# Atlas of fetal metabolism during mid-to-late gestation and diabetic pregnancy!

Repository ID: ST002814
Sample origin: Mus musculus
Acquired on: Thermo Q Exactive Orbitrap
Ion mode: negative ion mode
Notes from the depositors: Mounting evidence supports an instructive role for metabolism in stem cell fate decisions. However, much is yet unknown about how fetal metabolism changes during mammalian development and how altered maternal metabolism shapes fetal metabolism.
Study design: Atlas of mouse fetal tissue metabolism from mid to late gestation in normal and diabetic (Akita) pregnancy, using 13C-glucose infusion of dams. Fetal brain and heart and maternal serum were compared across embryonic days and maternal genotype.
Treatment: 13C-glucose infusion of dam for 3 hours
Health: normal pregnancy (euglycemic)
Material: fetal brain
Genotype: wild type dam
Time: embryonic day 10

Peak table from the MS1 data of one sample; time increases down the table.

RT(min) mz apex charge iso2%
2.50 154.9966 2.6e5 - -
2.50 241.0812 8.2e4 - -
2.50 96.0073 6.6e4 - -
2.50 125.0227 4.6e4 - -
2.50 186.0751 3.3e4 - -
2.50 289.0480 3.1e4 - -
2.50 277.0578 2.9e4 - -
2.50 76.0296 1.8e4 - -
2.55 170.9950 2.2e5 - -
2.55 242.9811 2.0e5 - -
2.55 237.0897 1.1e5 - -
2.55 144.0646 9.2e4 - -
2.55 217.0700 4.0e4 - -
2.55 156.9945 3.6e4 - -
2.55 177.0398 3.5e4 - -
2.55 90.9696 3.0e4 - -
2.55 184.9317 2.9e4 - -
2.55 94.9908 1.8e4 - -
2.60 122.9656 6.6e4 - -
2.60 118.0572 6.5e4 - -
2.60 111.0069 5.7e4 - -
2.60 130.0128 4.5e4 - -
2.60 272.0172 2.9e4 - -
2.60 80.0100 2.8e4 - -
2.60 345.1071 2.7e4 - -
2.60 203.0546 2.2e4 - -
2.65 206.0448 1.3e5 - -
2.65 99.0069 7.5e4 - -
2.65 232.1172 6.5e4 - -
2.65 166.0125 4.7e4 - -
2.65 130.9291 4.3e4 - -
2.65 358.0629 3.5e4 - -
2.65 169.0234 3.3e4 - -
2.65 219.0857 3.3e4 - -
2.65 240.1418 2.8e4 - -
2.65 312.0092 2.5e4 - -
2.65 788.5165 1.8e4 - -
2.71 194.0110 3.0e5 - -
2.71 151.0493 1.7e5 - -
2.71 211.0359 5.0e4 - -
